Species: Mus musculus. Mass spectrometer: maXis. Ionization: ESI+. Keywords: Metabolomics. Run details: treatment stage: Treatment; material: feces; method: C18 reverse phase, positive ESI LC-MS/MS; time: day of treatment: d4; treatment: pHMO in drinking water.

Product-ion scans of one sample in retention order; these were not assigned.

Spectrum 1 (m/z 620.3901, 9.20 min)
(115.069 26);(117.086 67);(175.128 33);(233.168 30);(363.187 30);(367.202 24);(389.241 41);(393.956 34);(396.226 25);(413.964 25);(421.230 26);(425.242 26);(433.256 26);(447.276 52);(448.275 37);(475.979 38);(477.969 40);(539.988 78);(558.004 42);(563.365 37);(581.341 42);(620.389 999)

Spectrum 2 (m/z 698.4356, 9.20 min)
(115.073 20);(117.086 17);(133.080 19);(144.073 15);(173.089 17);(175.128 20);(177.107 17);(391.218 17);(405.235 17);(407.215 21);(449.254 18);(469.266 17);(537.312 16);(549.316 17);(595.346 17);(634.735 16);(644.404 16);(695.415 25);(695.739 20);(696.377 22);(696.721 25);(698.435 999)

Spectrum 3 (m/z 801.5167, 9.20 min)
(87.040 18);(103.072 13);(115.072 14);(117.086 28);(133.078 17);(166.083 12);(175.124 14);(179.106 14);(233.166 18);(331.201 17);(419.248 14);(447.279 22);(477.291 13);(535.327 16);(594.364 15);(594.381 12);(709.450 14);(746.154 13);(767.484 14);(776.511 12);(799.457 26);(801.516 999)

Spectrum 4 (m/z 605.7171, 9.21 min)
(89.055 42);(99.077 55);(108.081 50);(117.088 44);(157.116 54);(175.129 38);(197.105 49);(233.173 55);(305.146 48);(333.226 36);(363.191 53);(375.206 43);(375.235 51);(377.198 50);(389.237 41);(432.251 36);(447.276 106);(461.274 35);(505.320 53);(519.310 34);(565.334 34);(605.714 999)

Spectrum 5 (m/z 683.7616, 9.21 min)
(99.077 17);(115.071 18);(133.081 62);(177.105 18);(319.163 18);(351.195 18);(367.209 17);(386.242 17);(388.235 24);(393.193 19);(410.238 22);(425.247 22);(432.753 19);(435.240 25);(623.378 16);(625.072 17);(667.406 20);(680.737 27);(681.076 30);(681.404 29);(682.039 28);(683.759 999)

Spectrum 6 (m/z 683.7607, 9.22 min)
(108.080 21);(133.080 26);(173.077 19);(175.126 31);(177.109 21);(372.217 19);(377.209 18);(381.211 20);(403.226 19);(425.257 19);(432.254 25);(463.268 19);(483.285 23);(493.279 21);(565.333 18);(567.329 21);(634.734 24);(651.403 23);(658.736 18);(680.730 20);(681.406 27);(683.760 999)

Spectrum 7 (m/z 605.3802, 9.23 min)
(117.089 31);(133.080 26);(177.107 26);(188.023 21);(313.187 23);(371.224 40);(377.200 23);(389.239 21);(403.737 22);(435.242 22);(439.258 24);(490.290 23);(491.296 24);(505.318 23);(537.305 22);(563.357 23);(595.345 28);(600.354 32);(603.028 28);(603.377 27);(603.419 21);(605.378 999)

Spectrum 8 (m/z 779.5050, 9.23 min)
(115.072 12);(117.088 13);(208.127 11);(233.170 10);(375.221 10);(429.271 11);(433.262 17);(447.275 11);(549.345 13);(665.423 15);(686.764 12);(721.786 10);(776.146 136);(776.482 208);(776.634 11);(776.695 13);(776.816 170);(777.154 127);(777.351 10);(777.483 55);(777.818 46);(779.504 999)

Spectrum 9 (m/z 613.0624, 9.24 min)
(99.076 276);(117.086 620);(255.150 344);(305.154 379);(313.187 664);(331.198 591);(338.187 303);(345.184 313);(371.227 318);(389.240 706);(421.228 669);(447.280 999);(453.272 288);(454.267 479);(483.282 445);(503.307 364);(505.315 574);(541.327 437);(563.354 418);(590.709 415);(610.041 293);(610.380 542)

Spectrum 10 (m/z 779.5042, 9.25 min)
(117.086 14);(186.115 14);(215.142 11);(433.261 19);(447.278 14);(491.310 16);(505.315 13);(621.396 11);(666.420 12);(711.424 11);(722.113 11);(723.456 16);(759.127 15);(775.786 13);(776.142 152);(776.353 13);(776.480 236);(776.814 198);(777.149 148);(777.482 47);(777.824 24);(779.502 999)

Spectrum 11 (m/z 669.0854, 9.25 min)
(87.042 23);(89.056 21);(109.070 16);(117.086 26);(144.074 17);(157.120 16);(175.128 28);(191.121 17);(230.146 17);(313.185 15);(333.174 16);(410.244 19);(453.280 23);(454.265 16);(476.280 16);(483.292 20);(565.339 20);(651.411 16);(666.402 16);(666.725 15);(667.382 27);(669.085 999)

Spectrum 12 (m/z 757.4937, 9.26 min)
(115.072 11);(117.086 17);(133.081 12);(157.117 16);(175.129 14);(188.097 13);(233.170 14);(313.186 12);(331.207 12);(389.229 20);(447.281 22);(447.759 11);(448.283 12);(462.281 11);(504.291 11);(505.320 13);(535.305 11);(621.390 12);(737.475 11);(755.423 11);(755.767 16);(757.492 999)

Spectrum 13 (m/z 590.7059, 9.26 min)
(99.073 24);(117.087 40);(133.080 47);(157.096 32);(177.113 26);(186.119 26);(296.180 28);(321.234 24);(371.223 26);(375.226 28);(389.238 62);(435.246 29);(439.264 45);(448.274 33);(468.285 27);(564.363 39);(566.350 27);(585.387 26);(587.849 35);(588.115 71);(588.362 30);(590.704 999)

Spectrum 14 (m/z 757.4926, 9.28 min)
(87.040 12);(115.070 10);(117.087 14);(133.080 8);(144.072 8);(157.100 8);(157.117 10);(166.084 8);(175.126 16);(186.117 7);(331.196 11);(389.236 14);(445.265 8);(447.276 21);(448.274 7);(505.317 10);(520.305 10);(563.355 22);(621.397 8);(679.431 12);(737.475 9);(757.492 999)

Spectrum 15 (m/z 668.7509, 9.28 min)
(99.078 15);(100.093 15);(117.090 17);(335.190 16);(363.191 16);(389.238 27);(396.225 17);(405.228 18);(433.261 18);(447.266 17);(463.278 25);(505.318 31);(512.307 27);(555.326 15);(563.358 19);(594.365 19);(620.376 18);(625.366 17);(666.062 19);(666.393 32);(666.736 24);(668.749 999)

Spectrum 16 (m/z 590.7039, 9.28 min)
(99.078 31);(115.071 25);(117.086 26);(157.119 29);(175.126 25);(331.198 32);(381.220 29);(389.241 65);(391.218 29);(429.270 36);(438.271 25);(447.273 67);(467.286 32);(468.283 39);(507.296 26);(521.302 25);(555.345 26);(563.357 26);(587.860 35);(588.103 41);(588.846 31);(590.702 999)

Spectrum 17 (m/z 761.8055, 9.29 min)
(728.469 34);(757.492 71);(757.993 946);(758.494 892);(758.995 325);(759.498 181);(759.995 64);(761.806 999)

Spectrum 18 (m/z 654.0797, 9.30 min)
(117.089 27);(133.084 25);(144.072 19);(175.129 52);(195.105 29);(255.149 19);(347.194 22);(419.245 18);(435.245 20);(439.257 20);(447.286 33);(476.308 19);(491.303 35);(493.288 19);(505.325 29);(537.307 22);(621.402 22);(625.353 22);(651.395 46);(652.046 21);(652.394 20);(654.079 999)

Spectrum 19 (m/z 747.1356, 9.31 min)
(115.071 49);(117.087 131);(133.085 42);(157.118 54);(175.127 74);(186.118 55);(313.188 77);(331.199 73);(371.228 50);(389.240 156);(429.271 39);(447.280 140);(448.284 39);(505.318 115);(506.324 68);(563.362 98);(564.360 50);(621.399 117);(679.437 69);(737.481 60);(738.491 39);(747.134 999)

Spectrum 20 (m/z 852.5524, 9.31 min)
(87.041 16);(108.083 11);(115.067 11);(117.087 30);(133.083 24);(175.126 12);(215.134 11);(233.169 15);(313.188 12);(347.193 11);(371.226 10);(447.277 13);(505.312 12);(579.353 10);(621.402 18);(637.387 14);(753.474 14);(754.499 11);(761.824 12);(805.835 10);(806.137 10);(852.553 999)

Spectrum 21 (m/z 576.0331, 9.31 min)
(102.060 27);(117.087 44);(175.128 37);(313.186 31);(333.180 27);(371.229 28);(379.731 31);(388.738 27);(389.236 62);(429.266 50);(433.226 26);(445.268 31);(446.278 41);(447.283 88);(491.786 29);(521.315 27);(523.290 33);(533.327 32);(561.336 31);(563.355 69);(565.345 27);(576.032 999)

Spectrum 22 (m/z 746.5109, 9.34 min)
(115.072 394);(117.088 692);(175.129 545);(186.123 355);(233.170 501);(313.192 263);(331.200 421);(371.234 218);(389.244 986);(390.249 378);(429.272 239);(447.284 999);(448.288 443);(503.308 363);(505.325 847);(506.328 398);(561.346 259);(563.362 938);(621.404 613);(679.443 588);(680.456 254);(737.482 363)

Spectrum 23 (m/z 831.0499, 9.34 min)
(99.076 13);(108.083 23);(117.088 14);(175.130 14);(186.121 14);(233.168 10);(389.239 14);(447.284 13);(477.296 17);(491.311 12);(503.315 11);(505.323 12);(535.344 10);(563.358 13);(593.373 12);(621.402 10);(651.413 13);(767.492 12);(810.857 11);(811.510 9);(829.542 9);(831.051 999)

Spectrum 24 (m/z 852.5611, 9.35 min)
(87.044 17);(117.087 26);(175.128 23);(191.120 16);(215.136 15);(233.171 24);(313.192 15);(387.218 15);(405.232 16);(419.258 15);(447.294 21);(464.273 19);(505.317 17);(522.325 16);(637.395 22);(696.448 15);(754.500 21);(795.487 16);(810.176 26);(810.858 14);(849.528 14);(852.561 999)

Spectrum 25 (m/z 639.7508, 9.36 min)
(99.080 18);(117.089 24);(133.083 18);(175.132 20);(313.192 14);(349.176 14);(363.191 14);(367.217 14);(374.222 15);(389.246 36);(409.265 15);(424.274 14);(447.288 28);(454.272 15);(483.293 15);(505.331 27);(523.308 18);(563.368 17);(595.375 16);(596.372 17);(624.387 15);(639.748 999)

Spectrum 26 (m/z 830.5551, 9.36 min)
(108.080 11);(117.089 20);(157.109 12);(175.132 23);(233.175 13);(244.165 10);(419.256 11);(447.290 13);(477.297 15);(505.336 17);(535.338 18);(563.374 19);(593.383 12);(607.404 9);(651.423 10);(709.464 14);(767.502 16);(810.525 9);(810.843 16);(825.546 12);(827.531 10);(830.556 999)

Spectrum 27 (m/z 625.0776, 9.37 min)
(87.042 43);(115.074 35);(117.089 52);(157.118 29);(175.131 29);(233.169 33);(305.158 23);(315.192 28);(363.197 26);(389.250 55);(447.288 42);(467.293 28);(493.292 24);(505.331 40);(537.320 30);(540.003 37);(564.360 25);(622.023 223);(622.384 32);(623.024 101);(623.382 44);(625.073 999)

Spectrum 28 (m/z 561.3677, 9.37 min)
(93.067 49);(117.090 87);(139.071 42);(184.887 83);(217.041 51);(331.201 115);(366.239 69);(375.212 49);(425.176 46);(434.304 48);(438.768 49);(447.284 72);(482.299 44);(489.808 51);(505.325 46);(515.212 42);(559.447 49);(561.365 999)

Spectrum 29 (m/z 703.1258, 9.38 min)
(117.089 25);(133.085 23);(177.112 26);(361.217 22);(374.220 22);(395.239 18);(396.242 16);(421.245 17);(432.268 16);(435.253 19);(445.272 17);(454.281 18);(461.274 16);(493.303 18);(505.297 17);(505.324 20);(579.356 19);(654.418 30);(681.432 25);(699.462 17);(700.430 17);(703.125 999)

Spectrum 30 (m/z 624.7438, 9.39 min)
(117.090 25);(157.118 19);(175.130 26);(177.113 18);(333.190 21);(374.217 18);(389.246 27);(403.251 19);(405.242 18);(433.270 23);(435.255 27);(455.983 21);(475.990 21);(505.325 28);(540.004 37);(541.010 20);(558.012 24);(595.367 20);(622.024 305);(622.747 21);(623.026 76);(624.742 999)

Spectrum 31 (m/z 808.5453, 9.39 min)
(89.061 14);(99.081 9);(103.075 17);(117.089 9);(144.076 18);(157.122 12);(175.133 30);(177.112 9);(186.122 10);(206.139 14);(233.172 10);(389.247 16);(433.270 10);(447.288 12);(550.358 11);(563.380 12);(607.390 13);(665.439 15);(751.512 9);(756.149 10);(762.489 15);(808.545 999)

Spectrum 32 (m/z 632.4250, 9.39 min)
(115.074 445);(117.090 450);(186.122 478);(255.157 619);(305.154 898);(313.198 458);(363.197 749);(367.215 508);(389.249 999);(396.236 455);(425.257 602);(447.287 804);(454.276 511);(483.305 561);(505.330 635);(512.321 764);(563.367 625);(570.363 754);(610.063 685);(610.396 529);(621.421 521);(629.742 546)

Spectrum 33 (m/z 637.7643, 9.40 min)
(99.077 471);(117.090 505);(144.077 393);(226.952 384);(313.199 399);(367.213 797);(371.238 418);(389.248 707);(396.237 629);(425.246 432);(425.765 491);(438.285 457);(447.288 870);(454.277 626);(506.331 488);(516.850 399);(563.373 570);(621.409 906);(634.411 940);(634.737 438);(635.405 491);(635.899 999)

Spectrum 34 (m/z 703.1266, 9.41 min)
(87.043 10);(117.089 13);(157.122 10);(221.135 9);(349.181 13);(389.229 10);(391.227 9);(405.248 13);(410.248 12);(432.264 11);(435.259 10);(446.276 10);(447.292 9);(461.787 10);(476.300 16);(493.300 11);(505.315 9);(549.344 9);(609.383 9);(683.435 10);(701.075 9);(703.123 999)

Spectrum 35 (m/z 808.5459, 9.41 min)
(101.096 9);(108.083 10);(115.074 13);(186.125 9);(208.133 9);(331.208 8);(375.231 13);(389.248 14);(397.233 11);(433.270 10);(440.250 9);(447.292 10);(491.317 10);(505.333 14);(549.351 15);(563.371 11);(621.409 11);(665.436 22);(679.446 12);(680.448 10);(760.130 8);(808.547 999)

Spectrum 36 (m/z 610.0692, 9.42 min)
(89.059 27);(115.073 26);(117.090 28);(157.119 24);(175.131 24);(313.196 19);(319.169 23);(373.237 24);(381.235 22);(389.249 58);(409.266 21);(419.248 20);(435.254 28);(446.280 25);(494.296 20);(505.332 21);(526.338 21);(551.338 20);(563.373 21);(604.584 20);(607.385 25);(610.065 999)

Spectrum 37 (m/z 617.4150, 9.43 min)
(117.090 658);(133.086 396);(157.118 390);(233.169 518);(319.173 503);(377.210 575);(380.240 516);(389.249 999);(403.243 594);(432.269 430);(438.274 377);(447.293 556);(461.282 403);(467.301 464);(490.307 394);(505.330 439);(545.360 503);(563.369 479);(609.380 405);(614.733 383);(615.059 430);(615.390 494)

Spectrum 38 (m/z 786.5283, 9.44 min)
(99.080 10);(117.087 19);(157.120 8);(175.132 15);(177.117 10);(313.190 8);(331.207 7);(389.244 15);(447.285 18);(448.288 8);(505.327 23);(563.367 10);(564.378 7);(621.409 13);(622.407 8);(679.455 12);(737.491 10);(766.157 18);(766.490 19);(766.830 7);(782.492 7);(786.528 999)

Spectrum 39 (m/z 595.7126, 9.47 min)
(99.075 18);(108.083 20);(233.166 28);(289.156 21);(331.196 25);(347.189 17);(359.211 17);(389.235 58);(391.217 25);(417.247 20);(417.752 22);(445.271 17);(446.275 19);(447.282 42);(463.281 16);(475.294 30);(505.315 32);(521.312 19);(563.360 42);(564.369 24);(590.315 19);(595.710 999)

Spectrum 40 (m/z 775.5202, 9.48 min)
(115.071 215);(117.087 871);(157.116 320);(175.127 577);(186.118 188);(233.167 315);(255.147 216);(313.187 364);(331.200 214);(371.230 214);(389.239 614);(390.242 192);(447.277 999);(505.316 894);(563.358 574);(564.363 256);(621.396 542);(622.402 315);(679.438 304);(737.475 414);(751.468 194);(751.796 242)

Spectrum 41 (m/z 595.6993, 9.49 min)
(99.076 20);(115.069 34);(117.084 52);(157.116 18);(186.116 17);(252.866 17);(331.188 19);(347.185 25);(371.220 30);(380.229 19);(388.224 20);(389.232 30);(391.211 18);(417.244 24);(417.740 21);(431.244 20);(446.255 19);(447.268 51);(463.264 23);(505.307 42);(563.343 22);(595.699 999)

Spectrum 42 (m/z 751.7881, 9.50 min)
(87.042 18);(99.074 14);(133.076 14);(151.074 15);(166.080 17);(173.088 28);(175.123 12);(221.130 13);(367.201 17);(382.205 12);(396.217 14);(418.230 15);(432.249 18);(468.272 15);(469.268 25);(476.269 13);(505.289 15);(639.354 14);(702.754 13);(725.424 15);(741.420 13);(751.788 999)

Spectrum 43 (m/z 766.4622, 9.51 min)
(87.039 27);(89.056 25);(99.074 40);(108.080 33);(115.068 34);(117.085 46);(133.077 24);(137.098 25);(157.116 43);(175.124 42);(233.156 34);(353.179 32);(389.225 27);(448.244 23);(469.263 25);(491.279 25);(712.085 28);(712.754 23);(722.091 42);(722.762 25);(726.437 24);(766.462 999)

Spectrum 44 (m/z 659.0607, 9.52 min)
(79.059 12);(99.075 16);(117.082 21);(133.077 14);(177.098 14);(305.130 13);(313.181 15);(389.223 20);(396.216 12);(410.227 11);(419.231 13);(429.253 12);(447.264 21);(454.248 24);(465.233 13);(468.259 13);(490.271 14);(505.299 15);(563.335 21);(628.369 13);(653.355 13);(659.060 999)

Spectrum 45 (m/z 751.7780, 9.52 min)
(99.074 15);(117.084 16);(133.078 18);(157.109 13);(166.077 24);(177.099 17);(313.181 15);(331.167 14);(345.176 19);(393.180 14);(397.200 17);(425.229 17);(435.226 22);(490.274 18);(520.290 18);(535.310 18);(637.366 14);(695.402 14);(697.389 22);(697.734 18);(739.432 14);(751.777 999)

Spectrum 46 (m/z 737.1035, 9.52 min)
(99.072 22);(117.081 19);(133.078 13);(177.098 16);(347.184 13);(349.160 15);(391.208 14);(395.226 13);(432.240 16);(454.257 16);(490.276 15);(505.277 16);(527.288 15);(688.407 19);(697.387 18);(711.400 14);(725.417 18);(734.414 14);(734.740 13);(735.065 17);(735.377 15);(737.104 999)

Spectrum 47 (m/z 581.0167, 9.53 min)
(115.071 23);(184.877 20);(197.101 20);(285.152 20);(301.116 20);(361.196 32);(366.213 32);(389.224 40);(395.223 22);(419.232 24);(424.240 20);(438.254 20);(447.262 44);(448.263 22);(453.762 21);(460.265 21);(473.262 20);(477.276 23);(505.298 31);(521.287 21);(579.311 52);(581.015 999)

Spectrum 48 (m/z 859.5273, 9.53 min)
(108.072 11);(117.086 9);(157.107 9);(175.122 12);(186.111 17);(215.128 10);(230.132 9);(244.148 13);(331.181 13);(389.222 12);(447.264 11);(477.270 11);(505.302 17);(535.306 15);(651.385 11);(652.383 9);(679.414 11);(710.425 9);(814.811 13);(815.487 13);(815.823 9);(859.528 999)

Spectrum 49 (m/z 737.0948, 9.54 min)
(89.053 13);(115.064 17);(133.076 15);(144.065 16);(353.179 15);(389.205 13);(391.199 12);(393.174 14);(403.205 11);(411.220 12);(461.257 14);(463.248 14);(491.268 12);(505.282 25);(556.302 12);(623.346 12);(683.379 15);(690.391 12);(693.396 12);(709.428 11);(734.098 11);(737.097 999)

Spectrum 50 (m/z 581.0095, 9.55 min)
(117.082 56);(177.104 19);(184.870 18);(371.213 23);(389.223 37);(395.219 25);(395.721 19);(419.228 19);(424.243 19);(447.257 52);(460.270 23);(475.255 19);(477.263 32);(481.267 26);(482.281 50);(505.298 23);(563.341 28);(579.305 66);(581.008 999)

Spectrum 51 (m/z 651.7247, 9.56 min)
(89.051 646);(117.082 799);(133.075 809);(144.064 581);(255.138 579);(313.174 577);(331.180 660);(342.189 552);(363.170 903);(367.190 612);(389.221 999);(403.218 730);(425.230 735);(447.259 797);(454.248 648);(479.246 593);(505.295 598);(512.282 608);(541.306 617);(629.366 562);(629.704 596);(649.030 622)

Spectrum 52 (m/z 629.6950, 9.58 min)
(89.051 21);(99.072 20);(108.076 37);(117.081 33);(175.117 17);(177.096 18);(233.153 19);(375.200 18);(389.213 19);(391.198 18);(409.223 26);(435.213 21);(447.250 25);(493.242 19);(505.282 32);(563.327 21);(565.304 20);(607.339 18);(621.359 26);(627.845 72);(628.095 126);(629.693 999)

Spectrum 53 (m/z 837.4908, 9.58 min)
(157.106 13);(175.117 11);(186.107 11);(197.091 9);(233.154 9);(313.173 10);(389.214 13);(433.238 10);(447.251 16);(491.271 9);(505.283 21);(549.309 10);(563.322 17);(607.343 12);(621.363 19);(665.376 9);(679.395 11);(723.409 17);(815.124 11);(815.461 15);(835.140 9);(837.493 999)

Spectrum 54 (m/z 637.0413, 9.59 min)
(133.074 999);(239.125 377);(313.167 660);(319.140 627);(331.175 407);(345.671 428);(351.190 430);(374.693 384);(389.215 724);(409.225 375);(429.238 463);(432.229 677);(433.232 636);(438.247 418);(447.252 913);(461.247 602);(461.741 384);(490.268 453);(563.323 462);(577.324 538);(621.361 416);(635.354 405)

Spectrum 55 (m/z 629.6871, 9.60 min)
(117.077 24);(133.071 19);(175.114 23);(186.103 18);(371.201 19);(372.191 14);(381.193 14);(389.212 25);(391.192 15);(435.211 21);(439.229 14);(446.239 14);(447.244 32);(467.249 14);(497.265 20);(505.278 14);(551.277 24);(563.315 21);(623.333 28);(627.832 34);(628.087 53);(629.686 999)

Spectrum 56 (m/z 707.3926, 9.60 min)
(89.050 15);(115.064 14);(117.078 29);(133.070 16);(347.168 20);(366.191 14);(381.191 18);(403.204 18);(417.215 14);(419.212 16);(424.722 17);(425.222 14);(446.229 16);(468.748 18);(477.254 14);(479.224 16);(489.250 15);(490.760 16);(549.308 17);(593.318 14);(659.369 14);(707.392 999)

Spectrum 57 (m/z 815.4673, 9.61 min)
(108.072 7);(117.079 28);(175.115 11);(186.104 21);(233.151 14);(291.190 8);(313.163 13);(371.203 8);(389.208 14);(447.246 15);(505.283 20);(563.312 10);(621.349 15);(679.389 20);(722.409 11);(737.424 8);(761.424 7);(770.757 8);(771.093 12);(771.424 9);(795.454 13);(815.471 999)

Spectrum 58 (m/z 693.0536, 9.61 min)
(99.070 18);(133.073 17);(233.147 16);(371.195 15);(377.171 15);(388.200 15);(389.203 17);(395.205 17);(419.219 15);(449.219 20);(468.742 14);(503.272 14);(579.312 16);(623.333 14);(637.338 14);(644.362 19);(644.691 17);(690.045 24);(690.376 20);(690.687 20);(690.898 18);(693.052 999)

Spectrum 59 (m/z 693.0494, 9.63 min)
(87.033 13);(115.062 17);(117.077 15);(175.115 15);(177.095 13);(263.154 11);(313.163 15);(319.142 12);(361.179 12);(391.182 15);(405.203 11);(417.718 17);(432.227 15);(433.226 11);(435.208 14);(447.243 14);(461.237 11);(463.235 11);(619.333 12);(637.337 11);(690.364 18);(693.050 999)

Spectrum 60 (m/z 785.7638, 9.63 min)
(89.048 20);(115.062 16);(117.077 32);(166.073 17);(177.091 21);(210.095 16);(393.165 19);(403.198 17);(491.241 16);(521.263 16);(563.302 19);(679.381 20);(681.357 18);(707.390 19);(731.724 20);(732.385 21);(736.745 16);(737.408 35);(739.378 18);(741.384 16);(783.078 21);(785.762 999)
